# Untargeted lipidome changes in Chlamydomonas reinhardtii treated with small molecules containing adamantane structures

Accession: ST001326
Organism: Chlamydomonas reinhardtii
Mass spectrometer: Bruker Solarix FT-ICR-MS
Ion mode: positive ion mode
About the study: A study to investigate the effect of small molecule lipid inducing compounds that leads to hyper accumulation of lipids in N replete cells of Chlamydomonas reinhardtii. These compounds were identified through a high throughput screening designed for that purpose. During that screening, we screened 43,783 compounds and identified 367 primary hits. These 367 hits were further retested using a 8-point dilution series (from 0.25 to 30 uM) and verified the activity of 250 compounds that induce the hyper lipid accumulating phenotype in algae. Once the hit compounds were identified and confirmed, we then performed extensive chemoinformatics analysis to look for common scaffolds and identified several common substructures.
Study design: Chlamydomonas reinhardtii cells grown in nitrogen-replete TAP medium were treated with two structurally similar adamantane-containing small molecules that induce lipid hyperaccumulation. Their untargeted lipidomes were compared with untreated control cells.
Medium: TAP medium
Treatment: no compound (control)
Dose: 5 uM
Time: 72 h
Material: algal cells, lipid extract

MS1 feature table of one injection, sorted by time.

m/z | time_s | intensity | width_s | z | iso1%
645.677 | 2710 | 1.9e6 | 4 | - | -
645.624 | 2712 | 2.8e6 | 3 | - | -
1940.581 | 2715 | 4.5e6 | 19 | - | -
1923.924 | 2716 | 2.9e6 | 19 | - | -
1932.217 | 2720 | 5.0e6 | 17 | - | -
645.763 | 2722 | 2.7e6 | 5 | - | -
1944.790 | 2724 | 2.9e6 | 17 | - | -
645.692 | 2725 | 2.0e6 | 4 | - | -
1928.057 | 2728 | 4.1e6 | 9 | - | -
1932.240 | 2738 | 5.0e6 | 9 | - | -
645.304 | 2740 | 2.1e6 | 12 | - | -
645.832 | 2742 | 2.5e6 | 9 | - | -
646.297 | 2742 | 2.0e6 | 8 | - | -
645.367 | 2742 | 1.9e6 | 6 | - | -
645.867 | 2744 | 2.1e6 | 7 | - | -
1936.425 | 2745 | 5.6e6 | 17 | - | -
1923.956 | 2748 | 2.9e6 | 32 | - | -
1932.280 | 2749 | 4.9e6 | 5 | - | -
1936.456 | 2750 | 5.4e6 | 5 | - | -
1940.644 | 2750 | 4.5e6 | 5 | - | -
645.804 | 2752 | 2.9e6 | 3 | - | -
645.333 | 2752 | 2.1e6 | 11 | - | -
646.184 | 2756 | 2.1e6 | 7 | - | -
645.783 | 2766 | 2.6e6 | 10 | - | -
645.318 | 2766 | 1.9e6 | 10 | - | -
1940.614 | 2768 | 4.6e6 | 22 | - | -
645.766 | 2770 | 2.6e6 | 8 | - | -
645.301 | 2770 | 1.9e6 | 8 | - | -
1936.421 | 2772 | 5.7e6 | 22 | - | -
1932.247 | 2772 | 5.1e6 | 22 | - | -
1928.092 | 2772 | 4.3e6 | 22 | - | -
1936.449 | 2775 | 5.6e6 | 11 | - | -
1940.642 | 2775 | 4.5e6 | 11 | - | -
645.826 | 2776 | 3.0e6 | 5 | - | -
645.360 | 2776 | 2.2e6 | 5 | - | -
1923.982 | 2778 | 2.9e6 | 11 | - | -
1944.833 | 2780 | 2.9e6 | 25 | - | -
646.272 | 2780 | 2.1e6 | 12 | - | -
645.343 | 2780 | 2.0e6 | 8 | - | -
1932.274 | 2781 | 5.0e6 | 11 | - | -
645.810 | 2784 | 2.8e6 | 19 | - | -
645.892 | 2784 | 2.0e6 | 3 | - | -
1936.418 | 2785 | 5.3e6 | 6 | - | -
1940.620 | 2786 | 4.7e6 | 21 | - | -
645.787 | 2788 | 2.7e6 | 9 | - | -
1928.106 | 2790 | 4.3e6 | 16 | - | -
645.854 | 2790 | 2.5e6 | 4 | - | -
645.765 | 2795 | 2.1e6 | 9 | - | -
1923.967 | 2797 | 2.9e6 | 14 | - | -
1932.259 | 2800 | 5.0e6 | 16 | - | -
645.842 | 2805 | 2.7e6 | 6 | - | -
645.378 | 2805 | 2.0e6 | 9 | - | -
646.251 | 2807 | 1.9e6 | 9 | - | -
646.259 | 2809 | 1.9e6 | 7 | - | -
1940.588 | 2811 | 4.6e6 | 19 | - | -
1936.398 | 2813 | 5.6e6 | 19 | - | -
1944.795 | 2813 | 2.8e6 | 19 | - | -
1932.226 | 2813 | 5.0e6 | 19 | - | -
646.228 | 2817 | 2.0e6 | 7 | - | -
1923.936 | 2819 | 2.9e6 | 20 | - | -
1936.432 | 2823 | 5.6e6 | 3 | - | -
1928.145 | 2829 | 4.1e6 | 7 | - | -
1936.472 | 2831 | 5.3e6 | 7 | - | -
645.794 | 2832 | 1.9e6 | 5 | - | -
1928.176 | 2835 | 4.1e6 | 3 | - | -
1936.503 | 2836 | 5.4e6 | 3 | - | -
645.764 | 2836 | 2.0e6 | 8 | - | -
1936.491 | 2842 | 5.5e6 | 28 | - | -
646.018 | 2847 | 2.6e6 | 3 | - | -
645.489 | 2849 | 2.3e6 | 6 | - | -
645.996 | 2851 | 2.1e6 | 9 | - | -
646.430 | 2857 | 2.0e6 | 5 | - | -
1924.024 | 2861 | 3.0e6 | 28 | - | -
645.541 | 2863 | 1.8e6 | 9 | - | -
1924.056 | 2869 | 3.0e6 | 37 | - | -
645.881 | 2879 | 2.4e6 | 21 | - | -
645.426 | 2886 | 2.0e6 | 5 | - | -
1936.521 | 2895 | 5.7e6 | 37 | - | -
1940.711 | 2895 | 4.8e6 | 37 | - | -
1928.193 | 2895 | 4.4e6 | 37 | - | -
645.819 | 2897 | 2.2e6 | 6 | - | -
645.869 | 2899 | 2.5e6 | 6 | - | -
1944.919 | 2901 | 3.0e6 | 37 | - | -
645.853 | 2901 | 2.6e6 | 7 | - | -
1924.086 | 2906 | 2.8e6 | 7 | - | -
1944.952 | 2908 | 2.8e6 | 7 | - | -
1940.728 | 2909 | 4.5e6 | 12 | - | -
1936.526 | 2911 | 5.6e6 | 16 | - | -
645.352 | 2911 | 1.9e6 | 6 | - | -
646.287 | 2912 | 2.1e6 | 4 | - | -
1924.060 | 2913 | 2.8e6 | 16 | - | -
1928.198 | 2917 | 4.1e6 | 16 | - | -
1932.360 | 2918 | 5.0e6 | 21 | - | -
645.829 | 2919 | 2.0e6 | 5 | - | -
1944.932 | 2923 | 2.8e6 | 4 | - | -
645.847 | 2923 | 2.3e6 | 7 | - | -
646.198 | 2930 | 2.2e6 | 5 | - | -
645.653 | 2932 | 2.6e6 | 3 | - | -
645.189 | 2932 | 1.9e6 | 5 | - | -
1932.332 | 2933 | 5.0e6 | 11 | - | -
